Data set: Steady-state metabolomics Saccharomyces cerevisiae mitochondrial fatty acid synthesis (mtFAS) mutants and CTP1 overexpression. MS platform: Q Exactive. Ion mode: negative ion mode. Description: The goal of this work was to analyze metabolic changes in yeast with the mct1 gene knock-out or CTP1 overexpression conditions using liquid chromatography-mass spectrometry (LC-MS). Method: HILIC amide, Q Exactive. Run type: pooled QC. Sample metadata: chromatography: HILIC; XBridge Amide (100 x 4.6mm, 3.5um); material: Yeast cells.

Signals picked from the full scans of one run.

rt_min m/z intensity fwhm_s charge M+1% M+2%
8.80 87.009 4.6e6 7 - - -
8.80 85.030 4.3e6 2 - - -
8.80 217.030 4.3e6 3 1 6 -
8.80 119.035 4.1e6 5 1 4 10
8.80 116.072 3.9e6 19 - - -
8.80 143.035 3.6e6 5 1 6 -
8.80 180.067 2.8e6 11 - - -
8.80 424.146 2.0e6 12 1 20 -
8.80 175.061 1.8e6 9 1 9 -
8.80 202.109 1.7e6 7 - - -
8.80 200.057 1.6e6 23 - - -
8.80 128.036 1.6e6 10 1 7 -
8.80 131.047 1.5e6 12 - - -
8.80 114.056 1.5e6 11 - - -
8.80 117.929 1.4e6 116 - - -
8.80 292.140 1.2e6 9 - - -
8.81 278.981 7.9e6 12 1 10 2
8.81 424.032 2.2e6 4 1 21 -
8.81 242.960 1.3e6 12 - - -
8.82 106.041 4.0e6 1 - - -
8.87 85.030 2.4e6 7 - - -
8.91 106.041 3.0e6 2 - - -
8.96 223.798 1.4e6 116 - - -
8.97 85.030 1.4e6 1 - - -
9.00 89.025 3.4e6 12 - - -
9.05 73.029 3.8e6 5 - - -
9.08 106.041 5.0e6 3 1 7 -
9.14 73.029 4.4e6 6 - - -
9.17 99.009 1.3e6 38 - - -
9.19 73.029 4.2e6 2 - - -
9.23 73.029 4.0e6 2 - - -
9.23 136.892 1.1e6 16 - - -
9.24 73.030 4.0e6 1 - - -
9.26 106.041 3.7e6 2 - - -
9.30 334.070 6.4e6 21 - - -
9.30 178.051 5.7e6 21 - - -
9.31 361.089 6.3e6 20 - - -
9.31 336.067 2.1e6 20 - - -
9.38 73.029 3.3e6 1 - - -
9.38 291.092 2.1e6 19 1 15 -
9.40 586.096 2.6e6 20 1 21 -
9.41 73.029 3.6e6 3 - - -
9.56 106.041 4.7e6 3 - - -
9.56 88.041 2.4e6 2 - - -
9.60 73.029 4.9e6 4 - - -
9.71 136.892 2.4e6 30 - - -
9.72 106.041 4.0e6 2 1 5 -
9.74 148.925 3.5e6 44 - - -
9.75 106.041 4.5e6 1 - - -
9.77 146.926 7.8e6 44 - - -
9.77 130.931 1.2e6 27 - - -
9.78 139.897 1.9e6 37 - - -
9.78 188.112 1.8e6 16 1 7 -
9.79 188.057 2.9e6 17 1 8 -
9.80 387.141 1.2e6 17 - - -
9.84 106.041 4.5e6 1 1 6 -
9.84 307.123 1.3e6 25 - - -
9.86 136.892 2.6e6 11 - - -
9.86 335.073 2.9e6 25 - - -
9.88 179.054 2.7e6 21 - - -
9.88 134.061 1.7e6 22 - - -
9.89 344.099 3.5e6 22 1 17 -
9.89 336.067 6.6e6 24 1 14 2
9.89 362.092 2.5e6 25 1 20 -
9.92 398.018 1.2e6 13 - - -
9.96 136.892 2.0e6 4 - - -
9.98 106.041 4.0e6 4 1 5 -
10.02 417.152 5.8e6 9 1 18 -
10.04 88.041 5.6e6 7 - - -
10.04 106.041 5.4e6 2 - - -
10.08 74.025 4.0e6 2 - - -
10.09 486.158 1.3e6 14 - - -
10.10 130.932 1.2e6 5 - - -
10.11 74.025 4.2e6 1 - - -
10.11 147.030 2.6e6 22 - - -
10.14 259.091 4.4e6 31 - - -
10.14 412.087 1.1e6 15 - - -
10.15 293.029 3.2e6 17 - - -
10.16 74.025 4.7e6 3 - - -
10.16 72.009 2.8e6 24 - - -
10.16 295.024 1.2e6 16 1 11 -
10.19 118.054 1.3e6 22 - - -
10.21 74.025 4.4e6 4 - - -
10.22 203.029 4.0e6 32 - - -
10.26 74.025 3.8e6 3 - - -
10.28 106.041 4.5e6 1 - - -
10.40 74.025 3.0e6 1 - - -
10.43 287.054 3.2e6 20 1 10 -
10.43 146.966 1.7e6 41 - - -
10.45 242.080 1.6e6 13 1 9 -
10.49 106.041 2.6e6 3 - - -
10.58 74.025 7.8e6 13 1 3 -
10.63 175.061 2.1e6 83 - - -
10.66 460.167 2.0e6 8 1 21 -
10.68 377.086 6.7e6 7 1 14 30
10.68 106.041 2.6e6 2 1 6 -
10.70 164.039 2.8e6 14 1 6 -
10.71 135.895 1.3e6 12 - - -
10.71 341.109 6.7e6 12 - - -
10.73 102.056 5.5e6 1 - - -
10.75 195.906 1.5e6 9 1 11 -
10.76 128.040 2.1e6 2 - - -
10.77 441.034 6.4e6 7 1 21 -
10.77 312.054 1.2e6 10 1 14 -
10.77 231.099 1.1e6 8 - - -
10.78 664.118 7.3e6 19 - - -
10.78 272.883 1.8e6 9 - - -
10.79 392.066 1.6e6 12 - - -
10.79 665.121 1.7e6 20 - - -
10.82 106.041 4.1e6 1 - - -
10.82 168.028 2.1e6 20 1 8 -
10.83 146.040 1.6e6 3 - - -
10.83 185.969 1.2e6 18 - - -
10.85 129.039 5.6e6 4 - - -
10.86 106.041 1.8e6 1 - - -
10.86 195.051 1.7e6 29 - - -
10.87 267.011 2.4e6 13 1 10 13
10.87 215.961 1.6e6 20 - - -
10.88 99.926 5.5e6 5 - - -
10.88 184.971 3.8e6 19 - - -
10.88 146.065 1.3e6 2 - - -
10.89 116.072 3.5e6 21 - - -
10.89 146.041 4.5e6 3 - - -
10.89 696.144 3.0e6 22 - - -
10.89 201.981 2.0e6 19 - - -
10.90 227.961 5.2e6 21 - - -
10.90 165.960 6.3e6 20 - - -
10.90 297.022 2.3e6 12 - - -
10.91 487.178 1.3e6 12 - - -
10.92 106.041 3.7e6 1 - - -
10.93 181.977 1.8e6 20 - - -
10.93 246.971 1.2e6 15 - - -
10.93 146.041 5.2e6 4 - - -
10.93 146.040 3.6e6 6 - - -
10.93 202.109 1.9e6 26 - - -
10.94 101.934 1.3e6 13 - - -
10.95 182.987 1.5e6 16 - - -
10.95 314.097 1.4e6 12 - - -
10.96 106.041 1.4e6 1 - - -
10.96 280.104 1.2e6 22 - - -
10.96 115.004 5.6e6 15 - - -
10.96 164.072 1.4e6 21 - - -
10.96 146.041 5.6e6 7 - - -
10.97 351.014 2.0e6 12 - - -
10.97 243.976 1.2e6 17 - - -
10.98 354.013 1.4e6 10 - - -
10.98 292.140 1.6e6 63 1 17 -
10.99 331.055 3.3e6 16 1 18 -
10.99 348.035 2.2e6 10 - - -
11.00 349.019 5.3e6 12 - - -
11.00 125.036 1.1e6 15 - - -
11.00 315.081 8.3e6 17 1 14 -
11.00 98.025 1.3e6 16 - - -
11.01 188.002 1.5e6 9 - - -
11.02 147.043 1.9e6 13 - - -
11.03 382.100 6.2e6 16 1 19 -
11.03 207.968 1.5e6 11 - - -
11.03 183.977 1.4e6 20 - - -
11.03 103.060 4.1e6 14 - - -
11.03 148.050 3.9e6 13 - - -
11.03 129.020 2.6e6 21 - - -
11.03 85.030 1.8e6 13 - - -
11.03 304.013 1.3e6 9 - - -
11.03 112.938 1.1e6 5 - - -
11.03 131.046 2.2e6 1 - - -
11.03 350.016 1.5e6 8 - - -
11.03 130.040 1.5e6 11 - - -
11.05 113.036 1.5e6 2 - - -
11.06 306.076 6.3e6 11 1 12 6
11.06 133.019 1.8e6 24 - - -
11.06 173.009 1.2e6 11 - - -
11.07 106.041 6.4e6 1 - - -
11.07 109.041 1.9e6 12 - - -
11.07 107.037 1.1e6 2 - - -
11.09 335.003 5.4e6 8 - - -
11.09 114.020 5.2e6 3 - - -
11.09 336.998 2.0e6 8 - - -
11.10 301.065 1.6e6 8 - - -
11.12 100.934 7.7e6 7 - - -
11.12 334.019 1.9e6 9 - - -
11.12 112.938 1.4e6 7 - - -
11.14 336.000 1.8e6 9 - - -
11.14 246.043 1.8e6 8 - - -
11.15 292.993 2.8e6 10 - - -
11.16 106.041 3.3e6 1 - - -
11.17 125.966 2.6e6 8 - - -
11.17 72.009 1.8e6 17 - - -
11.17 321.998 1.2e6 12 - - -
11.17 116.921 2.0e6 27 - - -
11.17 71.014 3.8e6 24 - - -
11.18 143.976 5.8e6 16 1 4 -
11.18 95.025 1.3e6 13 - - -
11.19 320.003 3.6e6 12 - - -
11.19 287.050 1.7e6 10 1 12 -
11.20 113.036 6.4e6 10 - - -
11.21 322.983 4.8e6 12 - - -
11.21 321.984 4.3e6 10 - - -
11.21 248.969 2.1e6 16 - - -
11.23 132.026 3.9e6 8 - - -
11.23 132.025 3.0e6 6 - - -
